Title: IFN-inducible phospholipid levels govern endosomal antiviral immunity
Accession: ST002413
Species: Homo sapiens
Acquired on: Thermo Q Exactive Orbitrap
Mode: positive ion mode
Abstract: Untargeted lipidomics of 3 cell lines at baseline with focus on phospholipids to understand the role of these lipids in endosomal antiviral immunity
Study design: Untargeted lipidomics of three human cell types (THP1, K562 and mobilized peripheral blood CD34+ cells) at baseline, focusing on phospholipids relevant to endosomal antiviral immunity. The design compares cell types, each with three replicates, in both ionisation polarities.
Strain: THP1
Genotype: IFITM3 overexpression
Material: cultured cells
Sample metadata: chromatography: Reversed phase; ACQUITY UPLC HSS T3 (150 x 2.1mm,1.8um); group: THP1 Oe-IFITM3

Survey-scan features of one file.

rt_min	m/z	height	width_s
1.04	1050.9676	4.5e5	6
1.04	864.9880	4.4e5	5
1.04	949.9642	4.4e5	3
1.04	686.9174	4.3e5	5
1.04	604.9151	4.2e5	5
1.04	850.9235	4.2e5	5
1.04	1310.9933	4.0e5	3
1.04	838.9422	3.9e5	3
1.04	720.0533	3.4e5	6
1.04	656.8843	3.2e5	3
1.06	802.0169	2.0e6	4
1.06	720.0142	1.9e6	6
1.06	810.0038	1.6e6	5
1.06	884.0193	1.5e6	5
1.06	851.0050	1.5e6	3
1.06	892.0070	1.3e6	5
1.06	728.0007	1.2e6	5
1.06	838.9836	1.1e6	3
1.06	879.9849	9.9e5	3
1.06	802.5187	9.0e5	6
1.06	920.9865	8.4e5	3
1.06	719.9731	8.1e5	5
1.06	966.0228	8.0e5	3
1.06	674.9769	7.8e5	5
1.06	884.5207	7.7e5	3
1.06	954.0002	7.5e5	3
1.06	843.5203	7.5e5	3
1.06	761.5171	7.1e5	3
1.06	268.9785	6.9e5	8
1.06	974.0101	6.9e5	5
1.06	754.0070	6.4e5	4
1.06	679.5146	5.7e5	5
1.06	592.9343	5.6e5	4
1.06	768.9610	5.3e5	5
1.06	846.9710	5.1e5	3
1.06	769.5039	5.0e5	3
1.06	707.9508	4.9e5	4
1.06	728.5030	4.9e5	3
1.06	638.0521	4.8e5	9
1.06	798.4833	4.8e5	3
1.06	918.0127	4.7e5	4
1.06	839.4849	4.6e5	4
1.06	928.9740	4.5e5	3
1.06	892.5077	4.5e5	3
1.06	672.0039	4.4e5	4
1.06	269.0216	4.1e5	5
1.06	723.9629	4.1e5	3
1.06	269.1226	3.8e5	8
1.06	268.8769	3.6e5	6
1.07	433.0040	1.2e8	6
1.07	515.0072	1.1e8	6
1.07	597.0099	6.6e7	6
1.07	351.0010	6.0e7	9
1.07	679.0127	5.0e7	6
1.07	761.0155	3.5e7	6
1.07	843.0183	2.6e7	6
1.07	925.0213	1.5e7	6
1.07	1007.0245	1.1e7	6
1.07	694.9865	1.0e7	6
1.07	418.9884	7.6e6	9
1.07	858.9922	6.4e6	5
1.07	664.9973	5.2e6	7
1.07	1089.0280	4.9e6	6
1.07	940.9952	4.5e6	5
1.07	146.0187	4.0e6	9
1.07	829.0028	3.5e6	6
1.07	1022.9985	2.9e6	5
1.07	1171.0313	2.6e6	6
1.07	336.9854	2.4e6	9
1.07	555.9669	2.1e6	6
1.07	1105.0019	1.9e6	5
1.07	1253.0343	1.4e6	5
1.07	769.0023	1.4e6	6
1.07	604.9553	1.2e6	5
1.07	686.9999	1.1e6	5
1.07	563.9540	1.1e6	5
1.07	645.9566	1.0e6	5
1.07	1187.0058	1.0e6	5
1.07	638.0105	8.9e5	5
1.07	933.0074	8.6e5	5
1.07	795.0070	8.2e5	5
1.07	810.5055	7.1e5	5
1.07	1335.0378	6.6e5	5
1.07	836.0081	6.5e5	4
1.07	473.9640	6.5e5	5
1.07	597.4693	6.3e5	5
1.07	228.0217	6.2e5	8
1.07	801.9757	6.2e5	5
1.07	817.9901	6.2e5	3
1.07	1157.0156	5.9e5	5
1.07	556.4691	5.7e5	5
1.07	645.9983	5.6e5	3
1.07	809.9625	5.4e5	5
1.07	866.9795	5.3e5	5
1.07	127.6925	5.1e5	8
1.07	1038.9734	5.0e5	3
1.07	1056.0145	4.6e5	3
1.07	768.9205	4.4e5	5
1.07	899.9907	4.0e5	4
1.07	1097.0177	3.8e5	3
1.09	268.9979	2.5e8	9
1.09	186.9951	7.6e7	9
1.09	284.9719	4.0e7	7
1.09	448.9779	2.7e7	7
1.09	530.9810	2.4e7	6
1.09	366.9750	1.6e7	7
1.09	612.9838	1.4e7	6
1.09	254.9824	9.9e6	9
1.09	202.9690	9.2e6	8
1.09	500.9915	8.4e6	8
1.09	776.9893	8.0e6	5
1.09	582.9945	6.0e6	8
1.09	746.9999	4.3e6	6
1.09	300.9459	3.3e6	6
1.09	546.9550	3.2e6	5
1.09	464.9520	3.2e6	6
1.09	911.0056	2.6e6	5
1.09	628.9576	2.1e6	5
1.09	993.0090	1.9e6	6
1.09	516.9657	1.8e6	7
1.09	434.9623	1.6e6	7
1.09	270.9562	1.6e6	8
1.09	637.9698	1.5e6	6
1.09	710.9604	1.5e6	5
1.09	680.9712	1.4e6	5
1.09	172.9796	1.4e6	9
1.09	598.9682	1.3e6	7
1.09	792.9641	1.2e6	5
1.09	874.9659	1.1e6	5
1.09	1075.0125	1.0e6	5
1.09	844.9770	9.5e5	5
1.09	762.9734	9.3e5	5
1.09	136.9400	9.2e5	6
1.09	231.6092	8.7e5	9
1.09	686.9577	8.3e5	5
1.09	474.0463	7.5e5	9
1.09	956.9699	7.4e5	5
1.09	926.9798	6.3e5	5
1.09	522.9526	6.2e5	5
1.09	713.0061	5.6e5	5
1.09	630.9598	5.5e5	5
1.09	638.4712	4.7e5	3
1.09	1008.9829	4.7e5	5
1.09	302.9435	4.4e5	5
1.09	562.9290	3.9e5	3
1.09	486.9753	3.8e5	5
1.09	850.9634	3.5e5	3
1.09	712.9617	3.3e5	4
1.09	568.9793	3.3e5	5
1.09	596.9279	3.0e6	8
1.09	574.9443	2.2e6	6
1.09	382.9488	1.7e6	6
1.09	218.9430	1.0e6	6
1.09	940.9144	3.7e5	6
1.09	948.9840	3.5e5	4
1.09	650.9814	3.4e5	3
1.09	653.9429	3.4e5	4
1.09	316.9204	3.2e5	3
1.11	350.9177	6.2e6	9
1.11	492.9417	3.3e6	8
1.11	432.9211	2.1e6	9
1.11	410.9389	1.2e6	8
1.11	508.9158	7.2e5	7
1.11	352.9595	6.2e5	8
1.11	784.9770	5.7e5	5
1.11	392.0429	5.7e5	11
1.11	590.9173	4.9e5	5
1.12	268.9150	5.5e6	11
1.12	328.9358	2.8e6	10
1.12	366.8917	1.6e6	6
1.12	456.9653	1.3e6	5
1.12	538.9684	1.3e6	6
1.12	620.9709	9.4e5	6
1.12	344.9100	8.7e5	8
1.12	702.9738	7.8e5	6
1.12	426.9129	4.2e5	5
1.12	470.8766	3.6e5	5
1.14	246.9329	2.8e6	11
1.14	292.9592	2.6e6	5
1.14	374.9623	1.3e6	5
1.14	340.0717	7.5e5	9
1.14	531.0012	6.0e5	3
1.14	390.9937	4.0e5	5
1.14	226.9877	2.4e6	5
1.14	284.8886	1.7e6	7
1.14	128.9535	1.4e6	6
1.14	176.0657	1.3e6	6
1.14	262.9068	1.1e6	7
1.14	308.9331	6.5e5	5
1.14	331.0138	6.1e5	3
1.14	144.9273	5.6e5	5
1.14	242.9616	5.5e5	5
1.14	228.0369	5.4e5	14
1.14	284.9929	5.3e5	5
1.14	388.8733	5.2e5	6
1.14	306.8707	5.2e5	5
1.14	448.9982	3.9e5	4
1.16	217.1046	7.1e5	5
1.17	261.1309	8.9e5	5
1.17	210.0502	7.5e5	3
